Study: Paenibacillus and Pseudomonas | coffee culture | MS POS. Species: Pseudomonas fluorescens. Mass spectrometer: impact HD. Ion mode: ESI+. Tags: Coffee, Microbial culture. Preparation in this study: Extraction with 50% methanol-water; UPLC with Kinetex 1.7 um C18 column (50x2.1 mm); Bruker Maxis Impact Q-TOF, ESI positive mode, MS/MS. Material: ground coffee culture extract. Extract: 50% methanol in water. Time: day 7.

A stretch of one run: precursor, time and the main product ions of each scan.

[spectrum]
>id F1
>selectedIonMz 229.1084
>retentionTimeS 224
MZ & relative abundance \\
105.026 & 100 \\
125.031 & 91 \\
229.110 & 21 \\
110.004 & 19 \\
103.009 & 15 \\
161.036 & 11 \\
79.004 & 10 \\
126.035 & 9 \\
106.028 & 7 \\
97.029 & 6 \\
213.075 & 5 \\
185.079 & 5 \\
210.065 & 5 \\
130.029 & 4 \\
68.991 & 4 \\
182.062 & 4 \\
160.041 & 4 \\

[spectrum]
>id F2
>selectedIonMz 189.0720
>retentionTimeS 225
MZ & relative abundance \\
189.073 & 100 \\
145.039 & 99 \\
146.046 & 62 \\
147.057 & 42 \\
91.007 & 34 \\
115.013 & 31 \\
147.034 & 27 \\
117.028 & 22 \\
131.021 & 20 \\
132.040 & 20 \\
159.058 & 20 \\
146.024 & 19 \\
118.024 & 18 \\
173.028 & 18 \\
107.015 & 17 \\
122.020 & 16 \\
161.073 & 16 \\
121.032 & 15 \\

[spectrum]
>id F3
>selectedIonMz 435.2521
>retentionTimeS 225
MZ & relative abundance \\
335.179 & 100 \\
207.085 & 76 \\
151.088 & 31 \\
222.085 & 25 \\
336.182 & 17 \\
435.255 & 13 \\
208.089 & 12 \\
289.171 & 11 \\
195.060 & 10 \\
116.029 & 9 \\
179.087 & 8 \\
433.203 & 6 \\
292.185 & 6 \\
204.070 & 6 \\
229.130 & 5 \\
151.039 & 5 \\

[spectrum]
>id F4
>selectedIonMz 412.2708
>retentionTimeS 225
MZ & relative abundance \\
154.088 & 100 \\
182.087 & 74 \\
70.013 & 17 \\
195.060 & 17 \\
155.091 & 11 \\
183.090 & 10 \\
410.188 & 9 \\
86.048 & 8 \\
410.160 & 6 \\
140.105 & 5 \\
176.042 & 5 \\
258.086 & 5 \\
95.999 & 5 \\
295.183 & 5 \\

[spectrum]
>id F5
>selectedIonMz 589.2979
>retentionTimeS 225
MZ & relative abundance \\
589.298 & 100 \\
168.068 & 24 \\
196.068 & 18 \\
195.059 & 15 \\
245.105 & 12 \\
287.092 & 10 \\
587.254 & 9 \\
226.095 & 9 \\
587.295 & 8 \\
86.047 & 6 \\
265.135 & 6 \\
586.277 & 6 \\
587.207 & 6 \\
217.105 & 6 \\
586.256 & 6 \\
283.090 & 5 \\
586.217 & 5 \\
329.102 & 5 \\

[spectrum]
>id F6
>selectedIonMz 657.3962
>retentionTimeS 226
MZ & relative abundance \\
228.146 & 100 \\
283.146 & 67 \\
183.119 & 52 \\
217.107 & 30 \\
211.118 & 28 \\
245.107 & 26 \\
195.058 & 22 \\
70.013 & 18 \\
472.282 & 15 \\
430.226 & 13 \\
281.129 & 10 \\
655.324 & 10 \\
229.147 & 9 \\
326.119 & 9 \\
654.305 & 9 \\
654.260 & 9 \\
284.150 & 9 \\
86.048 & 8 \\

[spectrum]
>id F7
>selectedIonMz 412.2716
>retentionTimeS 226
MZ & relative abundance \\
154.088 & 100 \\
182.087 & 94 \\
70.012 & 33 \\
195.059 & 30 \\
410.194 & 15 \\
183.090 & 13 \\
410.161 & 13 \\
86.049 & 9 \\
155.090 & 7 \\
410.264 & 7 \\
310.095 & 7 \\
110.019 & 7 \\
120.042 & 6 \\
412.277 & 6 \\
80.984 & 6 \\
280.111 & 6 \\
392.175 & 6 \\
137.020 & 6 \\

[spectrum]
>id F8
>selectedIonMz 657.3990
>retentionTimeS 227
MZ & relative abundance \\
228.146 & 100 \\
283.146 & 65 \\
183.119 & 42 \\
211.116 & 33 \\
195.058 & 25 \\
217.108 & 23 \\
245.104 & 18 \\
70.013 & 18 \\
284.150 & 16 \\
229.147 & 15 \\
281.131 & 14 \\
430.226 & 13 \\
472.285 & 11 \\
120.041 & 10 \\
455.257 & 9 \\
655.327 & 9 \\
527.282 & 7 \\
654.316 & 7 \\

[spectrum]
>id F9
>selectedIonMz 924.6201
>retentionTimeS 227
MZ & relative abundance \\
924.623 & 100 \\
680.439 & 52 \\
310.197 & 49 \\
510.322 & 44 \\
793.525 & 38 \\
377.172 & 30 \\
211.118 & 24 \\
609.394 & 24 \\
197.100 & 23 \\
922.026 & 23 \\
326.228 & 22 \\
439.322 & 21 \\
581.365 & 21 \\
591.383 & 20 \\
492.315 & 20 \\
409.272 & 19 \\
681.437 & 19 \\
411.254 & 14 \\

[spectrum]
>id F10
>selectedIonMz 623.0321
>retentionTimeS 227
MZ & relative abundance \\
623.033 & 100 \\
540.003 & 79 \\
558.014 & 26 \\
477.984 & 26 \\
475.989 & 16 \\
393.959 & 15 \\
415.964 & 12 \\
455.980 & 12 \\
413.966 & 9 \\
195.058 & 7 \\
331.937 & 7 \\
541.003 & 6 \\
351.950 & 6 \\
620.359 & 5 \\
457.974 & 5 \\
621.298 & 5 \\

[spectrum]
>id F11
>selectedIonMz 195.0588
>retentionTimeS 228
MZ & relative abundance \\
138.029 & 100 \\
195.059 & 30 \\
110.028 & 22 \\
123.002 & 11 \\
83.011 & 5 \\
139.032 & 5 \\

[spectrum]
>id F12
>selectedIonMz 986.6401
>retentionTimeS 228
MZ & relative abundance \\
986.639 & 100 \\
555.374 & 5 \\
668.464 & 4 \\
86.048 & 3 \\
329.191 & 3 \\
984.478 & 3 \\
442.286 & 3 \\
493.297 & 3 \\
501.275 & 3 \\
163.005 & 2 \\
320.148 & 2 \\
984.411 & 2 \\
984.552 & 2 \\
572.307 & 2 \\
983.425 & 2 \\
293.168 & 2 \\
527.377 & 2 \\
475.282 & 2 \\

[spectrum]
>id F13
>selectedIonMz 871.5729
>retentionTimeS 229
MZ & relative abundance \\
439.320 & 100 \\
326.229 & 88 \\
552.411 & 57 \\
320.146 & 49 \\
213.134 & 35 \\
440.323 & 26 \\
340.246 & 21 \\
327.232 & 18 \\
227.151 & 18 \\
553.415 & 17 \\
411.327 & 15 \\
433.236 & 13 \\
524.414 & 13 \\
453.335 & 13 \\
871.576 & 10 \\
321.148 & 9 \\
185.134 & 8 \\
434.247 & 7 \\

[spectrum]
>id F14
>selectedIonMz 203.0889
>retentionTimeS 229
MZ & relative abundance \\
121.035 & 100 \\
159.057 & 74 \\
145.039 & 61 \\
203.090 & 52 \\
160.066 & 45 \\
161.073 & 27 \\
146.048 & 26 \\
80.983 & 16 \\
160.044 & 15 \\
118.024 & 13 \\
161.048 & 13 \\
144.044 & 12 \\
120.027 & 11 \\
147.032 & 11 \\
80.000 & 11 \\
95.003 & 11 \\
170.051 & 10 \\
146.026 & 10 \\

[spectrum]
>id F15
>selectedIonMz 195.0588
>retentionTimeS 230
MZ & relative abundance \\
138.029 & 100 \\
195.059 & 30 \\
110.028 & 22 \\
123.002 & 12 \\
139.032 & 6 \\
83.011 & 5 \\

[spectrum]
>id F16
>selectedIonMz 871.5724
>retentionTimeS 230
MZ & relative abundance \\
439.321 & 100 \\
326.230 & 72 \\
320.145 & 52 \\
552.409 & 39 \\
213.133 & 30 \\
440.324 & 21 \\
340.247 & 17 \\
327.231 & 16 \\
553.415 & 16 \\
411.325 & 16 \\
433.236 & 14 \\
227.150 & 12 \\
871.573 & 10 \\
453.334 & 10 \\
524.415 & 9 \\
321.147 & 8 \\
199.153 & 6 \\
869.446 & 6 \\

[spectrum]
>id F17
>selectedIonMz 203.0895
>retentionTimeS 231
MZ & relative abundance \\
203.091 & 100 \\
159.059 & 87 \\
135.054 & 52 \\
161.073 & 44 \\
121.036 & 42 \\
146.046 & 38 \\
145.040 & 35 \\
160.066 & 30 \\
122.042 & 21 \\
160.044 & 20 \\
174.060 & 19 \\
161.048 & 17 \\
94.019 & 16 \\
107.016 & 15 \\
186.061 & 15 \\
146.024 & 14 \\
95.002 & 13 \\
175.092 & 13 \\

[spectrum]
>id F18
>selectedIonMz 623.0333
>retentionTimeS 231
MZ & relative abundance \\
623.032 & 100 \\
540.002 & 81 \\
477.985 & 33 \\
558.013 & 32 \\
475.987 & 19 \\
393.961 & 18 \\
455.979 & 15 \\
415.963 & 13 \\
413.969 & 11 \\
331.938 & 11 \\
195.059 & 10 \\
351.948 & 7 \\
289.925 & 6 \\
541.004 & 6 \\
120.040 & 5 \\
353.944 & 5 \\
620.333 & 5 \\
395.956 & 4 \\

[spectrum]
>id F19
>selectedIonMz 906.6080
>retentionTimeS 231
MZ & relative abundance \\
492.312 & 100 \\
906.607 & 82 \\
310.196 & 76 \\
661.394 & 73 \\
393.241 & 65 \\
591.384 & 64 \\
491.283 & 48 \\
590.349 & 43 \\
662.417 & 36 \\
390.227 & 36 \\
572.346 & 34 \\
291.152 & 33 \\
409.269 & 29 \\
493.315 & 27 \\
473.269 & 27 \\
774.485 & 26 \\
150.056 & 25 \\
904.507 & 24 \\

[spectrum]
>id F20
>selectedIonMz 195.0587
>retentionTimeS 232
MZ & relative abundance \\
138.029 & 100 \\
195.059 & 30 \\
110.028 & 23 \\
123.002 & 12 \\
83.011 & 6 \\
139.032 & 6 \\

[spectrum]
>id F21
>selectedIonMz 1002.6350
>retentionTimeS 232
MZ & relative abundance \\
1002.635 & 100 \\
760.466 & 10 \\
489.303 & 7 \\
671.419 & 5 \\
873.551 & 5 \\
590.354 & 5 \\
390.227 & 5 \\
761.469 & 4 \\
689.426 & 4 \\
572.343 & 4 \\
672.423 & 2 \\
1000.616 & 2 \\
874.554 & 2 \\
591.359 & 2 \\
690.427 & 2 \\
152.071 & 1 \\
195.058 & 1 \\
490.304 & 1 \\

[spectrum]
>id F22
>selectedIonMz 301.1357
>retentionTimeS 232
MZ & relative abundance \\
153.067 & 100 \\
301.136 & 15 \\
255.128 & 11 \\
105.026 & 9 \\
154.070 & 8 \\
257.145 & 8 \\
152.058 & 8 \\
138.041 & 7 \\
146.060 & 7 \\
299.124 & 7 \\
119.045 & 7 \\
111.049 & 7 \\
229.144 & 7 \\
80.983 & 6 \\
103.009 & 6 \\
151.048 & 6 \\
190.058 & 6 \\
95.003 & 5 \\

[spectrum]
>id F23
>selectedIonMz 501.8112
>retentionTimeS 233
MZ & relative abundance \\
86.047 & 100 \\
195.059 & 45 \\
245.165 & 34 \\
500.236 & 33 \\
500.194 & 29 \\
180.070 & 24 \\
499.235 & 23 \\
132.063 & 19 \\
157.098 & 18 \\
152.071 & 16 \\
277.135 & 15 \\
392.203 & 15 \\
80.984 & 14 \\
499.168 & 14 \\
211.120 & 13 \\
324.125 & 12 \\
185.098 & 11 \\
356.176 & 11 \\

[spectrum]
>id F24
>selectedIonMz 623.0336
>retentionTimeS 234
MZ & relative abundance \\
623.032 & 100 \\
540.002 & 79 \\
477.984 & 35 \\
558.013 & 27 \\
393.962 & 17 \\
475.987 & 15 \\
455.979 & 13 \\
413.966 & 11 \\
415.962 & 9 \\
331.939 & 9 \\
195.060 & 8 \\
541.005 & 8 \\
351.943 & 6 \\
559.015 & 5 \\
353.944 & 4 \\
289.922 & 4 \\
457.974 & 4 \\

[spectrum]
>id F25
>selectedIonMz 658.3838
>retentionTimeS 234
MZ & relative abundance \\
229.130 & 100 \\
283.146 & 54 \\
195.059 & 23 \\
217.107 & 19 \\
230.134 & 19 \\
281.133 & 14 \\
86.048 & 12 \\
656.327 & 12 \\
245.107 & 12 \\
656.265 & 11 \\
183.118 & 11 \\
473.270 & 10 \\
70.012 & 10 \\
228.147 & 10 \\
186.082 & 8 \\
284.151 & 7 \\
120.041 & 7 \\
655.293 & 6 \\

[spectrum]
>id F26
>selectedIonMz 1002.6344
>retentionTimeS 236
MZ & relative abundance \\
1002.634 & 100 \\
760.465 & 4 \\
489.302 & 3 \\
390.227 & 3 \\
590.355 & 2 \\
671.416 & 2 \\
873.555 & 2 \\
572.346 & 2 \\
761.471 & 2 \\
999.470 & 1 \\
874.556 & 1 \\
1000.477 & 1 \\
689.419 & 1 \\
1000.519 & 1 \\
1000.642 & 1 \\
690.425 & 1 \\
195.060 & 1 \\
310.199 & 1 \\

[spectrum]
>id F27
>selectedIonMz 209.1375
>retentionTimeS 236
MZ & relative abundance \\
139.049 & 100 \\
111.012 & 94 \\
153.067 & 49 \\
209.138 & 35 \\
151.051 & 25 \\
124.023 & 19 \\
165.069 & 12 \\
138.042 & 11 \\
137.032 & 11 \\
111.049 & 11 \\
180.096 & 10 \\
105.024 & 9 \\
154.070 & 9 \\
83.013 & 8 \\
167.084 & 8 \\
110.007 & 8 \\
140.052 & 7 \\
166.075 & 7 \\

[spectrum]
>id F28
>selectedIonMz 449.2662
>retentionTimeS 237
MZ & relative abundance \\
449.267 & 100 \\
195.058 & 39 \\
221.102 & 20 \\
137.020 & 15 \\
80.983 & 14 \\
160.042 & 14 \\
337.156 & 13 \\
120.039 & 12 \\
349.165 & 12 \\
447.164 & 12 \\
233.109 & 11 \\
194.087 & 11 \\
447.220 & 11 \\
292.130 & 11 \\
233.141 & 10 \\
297.103 & 10 \\
222.101 & 10 \\
446.260 & 10 \\

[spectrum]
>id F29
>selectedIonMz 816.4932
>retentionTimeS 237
MZ & relative abundance \\
136.038 & 100 \\
501.266 & 84 \\
572.306 & 76 \\
338.193 & 50 \\
473.270 & 28 \\
573.309 & 26 \\
502.269 & 22 \\
86.048 & 15 \\
685.394 & 15 \\
245.163 & 12 \\
348.178 & 11 \\
235.084 & 11 \\
185.098 & 10 \\
137.041 & 9 \\
339.196 & 9 \\
157.099 & 8 \\
474.273 & 8 \\
310.196 & 7 \\

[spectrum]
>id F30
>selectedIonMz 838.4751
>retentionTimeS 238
MZ & relative abundance \\
838.476 & 100 \\
725.389 & 11 \\
726.392 & 4 \\
835.417 & 2 \\
136.036 & 2 \\
679.377 & 2 \\
727.396 & 1 \\
612.299 & 1 \\
572.308 & 1 \\
501.265 & 1 \\
836.415 & 1 \\
427.711 & 1 \\
338.191 & 1 \\
836.483 & 1 \\
421.271 & 1 \\
680.376 & 1 \\
86.048 & 1 \\
195.059 & 1 \\

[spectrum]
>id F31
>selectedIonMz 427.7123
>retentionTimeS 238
MZ & relative abundance \\
371.167 & 100 \\
427.712 & 87 \\
348.162 & 82 \\
86.048 & 65 \\
371.669 & 61 \\
195.058 & 45 \\
348.664 & 44 \\
426.189 & 23 \\
380.173 & 22 \\
425.191 & 21 \\
370.677 & 20 \\
411.186 & 19 \\
349.162 & 18 \\
425.154 & 18 \\
385.184 & 16 \\
362.160 & 15 \\
305.122 & 14 \\
292.120 & 14 \\

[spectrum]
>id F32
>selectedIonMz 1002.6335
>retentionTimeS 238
MZ & relative abundance \\
1002.635 & 100 \\
760.467 & 8 \\
390.228 & 6 \\
671.415 & 5 \\
489.297 & 4 \\
572.336 & 4 \\
761.460 & 3 \\
854.443 & 3 \\
873.539 & 3 \\
689.422 & 3 \\
590.349 & 3 \\
690.429 & 2 \\
211.115 & 2 \\
758.454 & 2 \\
1000.510 & 2 \\
136.037 & 2 \\
1000.637 & 2 \\
999.509 & 2 \\

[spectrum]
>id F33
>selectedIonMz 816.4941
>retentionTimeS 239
MZ & relative abundance \\
136.038 & 100 \\
501.266 & 75 \\
572.307 & 67 \\
338.193 & 43 \\
473.270 & 28 \\
573.310 & 22 \\
502.270 & 21 \\
86.048 & 13 \\
685.397 & 12 \\
245.163 & 12 \\
235.085 & 12 \\
339.197 & 10 \\
348.179 & 10 \\
137.041 & 9 \\
185.098 & 8 \\
157.099 & 7 \\
474.273 & 7 \\
310.196 & 6 \\

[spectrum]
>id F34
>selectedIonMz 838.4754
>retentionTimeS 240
MZ & relative abundance \\
838.475 & 100 \\
725.389 & 9 \\
835.415 & 4 \\
726.390 & 4 \\
836.415 & 3 \\
679.382 & 1 \\
835.498 & 1 \\
86.050 & 1 \\
836.504 & 1 \\
428.221 & 1 \\
501.266 & 1 \\
195.060 & 1 \\
120.039 & 1 \\
183.119 & 1 \\
136.040 & 1 \\
612.293 & 1 \\
836.332 & 1 \\
338.195 & 1 \\

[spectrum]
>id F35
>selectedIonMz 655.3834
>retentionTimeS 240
MZ & relative abundance \\
281.131 & 100 \\
228.146 & 85 \\
183.119 & 63 \\
211.118 & 33 \\
428.211 & 25 \\
282.133 & 18 \\
70.013 & 17 \\
229.148 & 12 \\
184.121 & 7 \\
525.268 & 7 \\
429.213 & 6 \\
253.133 & 5 \\
131.079 & 5 \\
400.211 & 5 \\
212.122 & 5 \\
245.107 & 4 \\

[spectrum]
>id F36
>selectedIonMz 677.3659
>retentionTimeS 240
MZ & relative abundance \\
677.366 & 100 \\
494.269 & 12 \\
495.272 & 3 \\
250.130 & 2 \\
422.196 & 2 \\
195.058 & 1 \\
207.083 & 1 \\
632.340 & 1 \\
347.157 & 1 \\
496.277 & 1 \\
675.368 & 1 \\
347.654 & 1 \\
228.147 & 1 \\
674.343 & 1 \\
675.319 & 1 \\
86.048 & 1 \\
229.131 & 1 \\
423.201 & 1 \\

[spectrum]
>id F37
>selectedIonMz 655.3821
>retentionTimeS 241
MZ & relative abundance \\
281.130 & 100 \\
228.146 & 75 \\
183.119 & 64 \\
211.116 & 26 \\
70.012 & 21 \\
428.209 & 20 \\
282.134 & 16 \\
229.149 & 9 \\
184.122 & 7 \\
195.058 & 6 \\
429.213 & 6 \\
652.368 & 6 \\
525.267 & 5 \\
400.213 & 5 \\
653.370 & 4 \\
217.109 & 4 \\

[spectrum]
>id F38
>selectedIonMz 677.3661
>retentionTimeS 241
MZ & relative abundance \\
677.366 & 100 \\
494.268 & 13 \\
195.059 & 5 \\
495.272 & 3 \\
675.344 & 3 \\
422.199 & 2 \\
347.159 & 2 \\
86.048 & 2 \\
228.148 & 2 \\
250.129 & 2 \\
632.342 & 2 \\
674.361 & 2 \\
207.085 & 1 \\
211.117 & 1 \\
674.295 & 1 \\
675.268 & 1 \\
163.005 & 1 \\
567.288 & 1 \\

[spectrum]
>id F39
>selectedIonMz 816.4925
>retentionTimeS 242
MZ & relative abundance \\
136.038 & 100 \\
501.265 & 88 \\
572.306 & 76 \\
338.193 & 65 \\
473.271 & 35 \\
573.309 & 26 \\
502.269 & 25 \\
86.048 & 16 \\
685.393 & 15 \\
348.178 & 14 \\
245.164 & 12 \\
185.099 & 12 \\
235.085 & 11 \\
474.272 & 11 \\
137.041 & 9 \\
310.194 & 9 \\
686.401 & 8 \\
157.100 & 8 \\

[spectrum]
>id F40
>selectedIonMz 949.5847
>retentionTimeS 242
MZ & relative abundance \\
949.587 & 100 \\
630.424 & 7 \\
263.153 & 5 \\
947.568 & 4 \\
521.290 & 4 \\
291.154 & 3 \\
631.426 & 3 \\
320.144 & 2 \\
602.429 & 2 \\
309.202 & 2 \\
946.413 & 1 \\
86.049 & 1 \\
802.518 & 1 \\
947.506 & 1 \\
947.418 & 1 \\
422.294 & 1 \\
946.548 & 1 \\
803.516 & 1 \\

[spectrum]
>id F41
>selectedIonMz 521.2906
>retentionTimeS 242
MZ & relative abundance \\
521.291 & 100 \\
408.200 & 96 \\
295.109 & 47 \\
409.203 & 22 \\
195.058 & 14 \\
362.192 & 10 \\
296.113 & 6 \\
338.191 & 5 \\
86.048 & 4 \\

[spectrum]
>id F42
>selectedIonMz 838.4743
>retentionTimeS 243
MZ & relative abundance \\
838.475 & 100 \\
835.416 & 17 \\
521.293 & 16 \\
836.423 & 10 \\
725.389 & 9 \\
522.297 & 5 \\
450.255 & 5 \\
195.060 & 4 \\
836.350 & 4 \\
835.340 & 4 \\
836.296 & 4 \\
211.120 & 4 \\
726.402 & 3 \\
86.048 & 3 \\
163.004 & 3 \\
120.039 & 3 \\
612.319 & 3 \\
229.133 & 2 \\

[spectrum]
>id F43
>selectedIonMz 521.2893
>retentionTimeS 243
MZ & relative abundance \\
521.290 & 100 \\
408.202 & 91 \\
295.108 & 37 \\
195.058 & 27 \\
409.204 & 18 \\
362.191 & 9 \\
207.085 & 7 \\
296.113 & 6 \\
180.070 & 5 \\
519.202 & 5 \\
95.999 & 5 \\
86.047 & 4 \\
519.277 & 4 \\
363.190 & 4 \\
208.070 & 4 \\
519.311 & 4 \\
410.208 & 4 \\

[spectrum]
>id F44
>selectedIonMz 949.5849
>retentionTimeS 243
MZ & relative abundance \\
949.586 & 100 \\
630.425 & 7 \\
521.286 & 6 \\
263.153 & 4 \\
619.381 & 4 \\
947.548 & 4 \\
338.192 & 3 \\
708.436 & 3 \\
520.310 & 3 \\
522.291 & 3 \\
947.497 & 3 \\
310.197 & 3 \\
631.424 & 2 \\
320.145 & 2 \\
291.153 & 2 \\
437.270 & 2 \\
86.048 & 2 \\
136.038 & 2 \\

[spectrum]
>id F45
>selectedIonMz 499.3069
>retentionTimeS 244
MZ & relative abundance \\
86.048 & 100 \\
195.059 & 74 \\
255.112 & 20 \\
157.099 & 19 \\
497.238 & 19 \\
180.069 & 17 \\
142.122 & 15 \\
156.069 & 14 \\
138.024 & 13 \\
245.163 & 12 \\
95.996 & 12 \\
497.198 & 12 \\
184.064 & 11 \\
120.040 & 11 \\
196.062 & 11 \\
80.986 & 10 \\
190.058 & 9 \\
496.204 & 9 \\

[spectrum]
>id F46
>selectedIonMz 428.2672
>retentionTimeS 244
MZ & relative abundance \\
86.048 & 100 \\
195.060 & 47 \\
156.067 & 30 \\
426.187 & 26 \\
95.999 & 15 \\
138.025 & 13 \\
132.062 & 11 \\
87.050 & 10 \\
95.002 & 10 \\
196.062 & 10 \\
120.039 & 10 \\
265.072 & 10 \\
425.211 & 9 \\
190.060 & 9 \\
367.160 & 9 \\
230.086 & 8 \\
349.162 & 8 \\
426.139 & 8 \\

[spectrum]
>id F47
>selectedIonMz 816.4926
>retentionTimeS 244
MZ & relative abundance \\
501.267 & 100 \\
136.038 & 96 \\
572.307 & 78 \\
338.193 & 57 \\
473.270 & 44 \\
86.048 & 25 \\
573.307 & 22 \\
502.268 & 19 \\
474.270 & 17 \\
816.493 & 15 \\
195.060 & 14 \\
450.252 & 13 \\
245.163 & 13 \\
814.372 & 13 \\
235.084 & 12 \\
813.328 & 12 \\
574.314 & 12 \\
157.098 & 11 \\

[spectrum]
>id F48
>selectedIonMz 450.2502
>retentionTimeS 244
MZ & relative abundance \\
450.250 & 100 \\
337.160 & 91 \\
195.059 & 80 \\
207.085 & 67 \\
137.021 & 25 \\
338.163 & 23 \\
448.160 & 20 \\
95.997 & 17 \\
448.192 & 15 \\
179.089 & 15 \\
120.040 & 15 \\
448.233 & 12 \\
196.065 & 12 \\
160.042 & 12 \\
208.096 & 11 \\
258.089 & 11 \\
224.068 & 11 \\
80.983 & 10 \\

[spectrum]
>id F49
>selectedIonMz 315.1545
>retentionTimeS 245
MZ & relative abundance \\
167.085 & 100 \\
138.042 & 21 \\
315.154 & 11 \\
271.161 & 10 \\
168.089 & 9 \\
152.058 & 8 \\
105.026 & 7 \\
151.051 & 6 \\
137.032 & 5 \\
103.009 & 5 \\
149.023 & 5 \\
139.046 & 5 \\

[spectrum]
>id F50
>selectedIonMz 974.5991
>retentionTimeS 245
MZ & relative abundance \\
974.601 & 100 \\
620.387 & 3 \\
709.440 & 2 \\
437.268 & 1 \\
861.516 & 1 \\
86.048 & 1 \\
971.558 & 1 \\
862.519 & 1 \\
972.565 & 1 \\
521.317 & 1 \\
710.435 & 1 \\
438.273 & 1 \\
338.191 & 1 \\
621.387 & 1 \\
310.193 & 1 \\
971.433 & 1 \\
619.379 & 1 \\
539.323 & 1 \\

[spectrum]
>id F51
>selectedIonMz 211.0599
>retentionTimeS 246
MZ & relative abundance \\
169.043 & 100 \\
193.046 & 99 \\
211.060 & 81 \\
139.048 & 68 \\
124.023 & 49 \\
209.138 & 26 \\
170.048 & 24 \\
123.013 & 23 \\
167.027 & 19 \\
140.052 & 15 \\
194.116 & 14 \\
195.061 & 12 \\
115.012 & 12 \\
192.039 & 11 \\
166.036 & 10 \\
139.087 & 9 \\
79.003 & 8 \\
82.015 & 8 \\

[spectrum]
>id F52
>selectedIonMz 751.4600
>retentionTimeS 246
MZ & relative abundance \\
751.461 & 100 \\
229.130 & 28 \\
748.335 & 21 \\
748.465 & 18 \\
749.427 & 13 \\
749.333 & 12 \\
638.374 & 11 \\
748.386 & 10 \\
749.472 & 9 \\
120.041 & 9 \\
217.107 & 8 \\
86.047 & 8 \\
195.059 & 8 \\
379.218 & 7 \\
227.152 & 6 \\
282.163 & 6 \\
473.270 & 6 \\
245.102 & 6 \\

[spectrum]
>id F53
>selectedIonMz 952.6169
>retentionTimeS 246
MZ & relative abundance \\
949.587 & 100 \\
950.590 & 57 \\
619.382 & 52 \\
708.432 & 47 \\
437.268 & 43 \\
338.193 & 43 \\
520.309 & 38 \\
538.321 & 25 \\
637.394 & 21 \\
620.384 & 21 \\
519.351 & 20 \\
225.098 & 20 \\
709.435 & 20 \\
406.260 & 13 \\
821.518 & 12 \\
632.443 & 11 \\
521.313 & 9 \\
310.198 & 8 \\

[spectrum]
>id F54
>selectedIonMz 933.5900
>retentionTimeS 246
MZ & relative abundance \\
933.589 & 100 \\
247.161 & 11 \\
930.573 & 8 \\
930.469 & 6 \\
309.198 & 6 \\
195.058 & 6 \\
931.585 & 5 \\
606.330 & 5 \\
86.047 & 4 \\
931.454 & 4 \\
229.129 & 4 \\
521.294 & 4 \\
931.519 & 4 \\
120.039 & 3 \\
320.142 & 3 \\
620.474 & 3 \\
786.509 & 3 \\
275.153 & 3 \\

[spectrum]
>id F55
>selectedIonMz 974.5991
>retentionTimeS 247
MZ & relative abundance \\
974.601 & 100 \\
971.566 & 3 \\
861.513 & 3 \\
971.501 & 2 \\
972.561 & 2 \\
709.441 & 2 \\
638.395 & 1 \\
972.501 & 1 \\
521.320 & 1 \\
620.378 & 1 \\
437.268 & 1 \\
163.006 & 1 \\
86.048 & 1 \\
520.305 & 1 \\
862.522 & 1 \\
822.523 & 1 \\
338.196 & 1 \\
708.430 & 1 \\

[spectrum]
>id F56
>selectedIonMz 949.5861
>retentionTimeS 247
MZ & relative abundance \\
949.587 & 100 \\
519.351 & 16 \\
619.382 & 13 \\
406.262 & 9 \\
520.309 & 8 \\
708.434 & 7 \\
437.269 & 7 \\
632.441 & 7 \\
630.421 & 7 \\
338.194 & 6 \\
320.146 & 5 \\
263.156 & 5 \\
520.349 & 4 \\
293.168 & 4 \\
225.099 & 3 \\
620.386 & 3 \\
538.321 & 3 \\
291.152 & 3 \\

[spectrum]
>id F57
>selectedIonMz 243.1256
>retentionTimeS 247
MZ & relative abundance \\
98.930 & 100 \\
116.944 & 45 \\
105.026 & 29 \\
134.958 & 22 \\
139.049 & 20 \\
243.127 & 17 \\
214.060 & 17 \\
172.045 & 12 \\
227.093 & 11 \\
198.064 & 11 \\
103.010 & 10 \\
137.036 & 10 \\
187.058 & 10 \\
200.079 & 10 \\
168.049 & 10 \\
241.082 & 9 \\
203.057 & 9 \\
184.043 & 8 \\

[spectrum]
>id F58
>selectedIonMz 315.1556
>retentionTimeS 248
MZ & relative abundance \\
167.086 & 100 \\
149.024 & 40 \\
120.041 & 29 \\
138.040 & 27 \\
184.044 & 26 \\
315.154 & 22 \\
105.025 & 20 \\
129.031 & 18 \\
80.985 & 18 \\
151.051 & 18 \\
195.087 & 17 \\
143.049 & 17 \\
168.091 & 15 \\
131.044 & 14 \\
171.087 & 14 \\
225.072 & 14 \\
313.139 & 14 \\
104.990 & 13 \\

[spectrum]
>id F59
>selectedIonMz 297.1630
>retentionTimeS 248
MZ & relative abundance \\
166.125 & 100 \\
269.163 & 57 \\
281.135 & 42 \\
137.022 & 37 \\
235.089 & 33 \\
253.097 & 33 \\
124.074 & 30 \\
105.026 & 29 \\
211.078 & 29 \\
187.055 & 28 \\
239.084 & 27 \\
91.007 & 26 \\
255.116 & 25 \\
224.083 & 24 \\
98.930 & 23 \\
123.003 & 22 \\
237.104 & 20 \\
131.046 & 20 \\

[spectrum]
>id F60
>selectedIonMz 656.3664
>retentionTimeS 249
MZ & relative abundance \\
229.130 & 100 \\
281.131 & 48 \\
70.013 & 18 \\
230.134 & 14 \\
282.133 & 8 \\
183.118 & 5 \\
428.208 & 5 \\
195.059 & 4 \\

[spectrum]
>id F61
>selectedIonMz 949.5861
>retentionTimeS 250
MZ & relative abundance \\
949.585 & 100 \\
619.378 & 14 \\
519.349 & 10 \\
520.308 & 9 \\
708.433 & 9 \\
338.192 & 8 \\
630.422 & 8 \\
437.265 & 7 \\
406.261 & 7 \\
538.318 & 7 \\
632.436 & 6 \\
947.526 & 6 \\
293.168 & 4 \\
320.146 & 4 \\
225.099 & 4 \\
633.445 & 4 \\
263.156 & 4 \\
517.337 & 4 \\

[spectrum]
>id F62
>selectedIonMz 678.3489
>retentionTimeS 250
MZ & relative abundance \\
678.350 & 100 \\
565.263 & 37 \\
495.253 & 11 \\
566.265 & 10 \\
229.131 & 7 \\
195.058 & 7 \\
86.047 & 6 \\
675.355 & 6 \\
183.120 & 6 \\
422.194 & 5 \\
382.165 & 4 \\
676.365 & 4 \\
676.266 & 4 \\
211.122 & 3 \\
120.041 & 3 \\
676.324 & 3 \\
228.146 & 3 \\
468.205 & 3 \\

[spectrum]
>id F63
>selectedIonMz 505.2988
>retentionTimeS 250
MZ & relative abundance \\
150.056 & 100 \\
178.055 & 53 \\
195.060 & 46 \\
349.212 & 29 \\
219.122 & 22 \\
132.042 & 16 \\
236.116 & 15 \\
275.117 & 12 \\
151.058 & 10 \\
247.122 & 9 \\
220.128 & 7 \\
179.060 & 6 \\
503.216 & 6 \\
505.292 & 5 \\
86.048 & 5 \\
120.038 & 4 \\
264.114 & 4 \\

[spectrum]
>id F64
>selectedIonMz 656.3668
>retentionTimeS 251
MZ & relative abundance \\
229.130 & 100 \\
281.132 & 38 \\
195.058 & 24 \\
70.013 & 13 \\
184.076 & 11 \\
230.133 & 10 \\
378.229 & 10 \\
282.133 & 9 \\
428.209 & 7 \\
654.302 & 7 \\
656.365 & 6 \\
329.162 & 6 \\
86.049 & 5 \\
253.134 & 5 \\
653.285 & 5 \\
653.333 & 4 \\
211.118 & 4 \\

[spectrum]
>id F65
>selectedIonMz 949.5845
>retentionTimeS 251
MZ & relative abundance \\
949.586 & 100 \\
519.351 & 18 \\
406.262 & 17 \\
437.267 & 12 \\
619.378 & 12 \\
338.193 & 11 \\
947.509 & 11 \\
947.582 & 8 \\
632.438 & 8 \\
708.434 & 7 \\
520.305 & 7 \\
946.435 & 7 \\
263.152 & 6 \\
946.481 & 6 \\
310.194 & 6 \\
86.047 & 5 \\
630.430 & 5 \\
152.070 & 5 \\

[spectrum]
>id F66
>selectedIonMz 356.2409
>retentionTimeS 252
MZ & relative abundance \\
86.048 & 100 \\
198.120 & 34 \\
128.029 & 14 \\
195.056 & 14 \\
131.078 & 13 \\
354.152 & 12 \\
85.017 & 11 \\
338.139 & 11 \\
80.985 & 11 \\
120.036 & 9 \\
260.076 & 8 \\
271.074 & 8 \\
151.042 & 8 \\
163.007 & 8 \\
164.074 & 8 \\
286.094 & 8 \\
292.970 & 8 \\
251.117 & 8 \\

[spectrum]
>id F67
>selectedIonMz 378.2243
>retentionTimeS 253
MZ & relative abundance \\
378.226 & 100 \\
195.059 & 18 \\
120.040 & 10 \\
80.985 & 10 \\
376.183 & 8 \\
240.081 & 8 \\
203.056 & 7 \\
153.062 & 7 \\
158.065 & 6 \\
188.042 & 6 \\
179.040 & 5 \\
295.129 & 5 \\
229.108 & 5 \\
223.155 & 5 \\
138.088 & 5 \\
307.106 & 5 \\
291.132 & 5 \\
164.076 & 5 \\

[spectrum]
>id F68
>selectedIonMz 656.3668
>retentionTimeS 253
MZ & relative abundance \\
229.130 & 100 \\
281.131 & 36 \\
195.057 & 14 \\
230.134 & 11 \\
70.012 & 10 \\
282.131 & 8 \\
654.346 & 7 \\
653.318 & 7 \\
86.048 & 6 \\
654.305 & 5 \\
253.135 & 5 \\
378.226 & 5 \\
183.119 & 5 \\
163.009 & 4 \\

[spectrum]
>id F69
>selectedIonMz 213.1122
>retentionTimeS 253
MZ & relative abundance \\
122.043 & 100 \\
213.112 & 28 \\
121.034 & 15 \\
123.046 & 12 \\
169.045 & 7 \\
193.045 & 7 \\
211.058 & 6 \\
135.052 & 6 \\
198.063 & 6 \\
107.015 & 4 \\
182.054 & 4 \\

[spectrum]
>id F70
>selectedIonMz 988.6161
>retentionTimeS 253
MZ & relative abundance \\
988.617 & 100 \\
985.620 & 12 \\
678.343 & 10 \\
985.519 & 9 \\
986.619 & 9 \\
984.620 & 8 \\
986.497 & 6 \\
541.301 & 6 \\
527.276 & 5 \\
320.148 & 5 \\
986.410 & 5 \\
195.058 & 4 \\
393.237 & 4 \\
985.431 & 4 \\
86.048 & 4 \\
572.337 & 4 \\
228.149 & 4 \\
613.328 & 4 \\

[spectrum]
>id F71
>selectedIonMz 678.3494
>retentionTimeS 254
MZ & relative abundance \\
678.348 & 100 \\
229.129 & 31 \\
565.261 & 27 \\
195.059 & 20 \\
307.151 & 10 \\
210.085 & 10 \\
422.200 & 9 \\
495.250 & 9 \\
336.236 & 9 \\
566.269 & 9 \\
334.217 & 8 \\
675.344 & 8 \\
378.222 & 8 \\
182.088 & 8 \\
676.337 & 7 \\
676.381 & 7 \\
86.049 & 6 \\
282.167 & 5 \\

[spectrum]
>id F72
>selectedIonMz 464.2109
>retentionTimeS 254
MZ & relative abundance \\
187.056 & 100 \\
464.213 & 39 \\
195.060 & 25 \\
255.128 & 20 \\
136.038 & 18 \\
439.213 & 16 \\
193.105 & 16 \\
221.103 & 15 \\
188.060 & 14 \\
351.209 & 11 \\
349.197 & 10 \\
462.246 & 9 \\
246.126 & 8 \\
462.187 & 8 \\
462.292 & 7 \\
190.058 & 6 \\
236.100 & 6 \\
256.130 & 6 \\

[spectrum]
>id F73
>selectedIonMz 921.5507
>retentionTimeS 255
MZ & relative abundance \\
921.552 & 100 \\
774.480 & 9 \\
919.503 & 7 \\
918.515 & 7 \\
267.189 & 3 \\
163.005 & 3 \\
919.370 & 2 \\
320.148 & 2 \\
354.221 & 2 \\
226.093 & 2 \\
195.059 & 2 \\
775.477 & 2 \\
229.129 & 2 \\
693.345 & 2 \\
607.307 & 2 \\
433.232 & 2 \\
467.321 & 2 \\
80.983 & 2 \\

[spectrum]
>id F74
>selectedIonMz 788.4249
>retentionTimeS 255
MZ & relative abundance \\
788.421 & 100 \\
717.381 & 11 \\
786.441 & 9 \\
195.057 & 8 \\
392.242 & 6 \\
86.047 & 5 \\
173.061 & 5 \\
785.307 & 5 \\
476.264 & 4 \\
718.384 & 4 \\
505.331 & 4 \\
286.162 & 3 \\
183.116 & 3 \\
163.007 & 3 \\
785.359 & 3 \\
786.308 & 3 \\
369.220 & 3 \\
229.132 & 3 \\
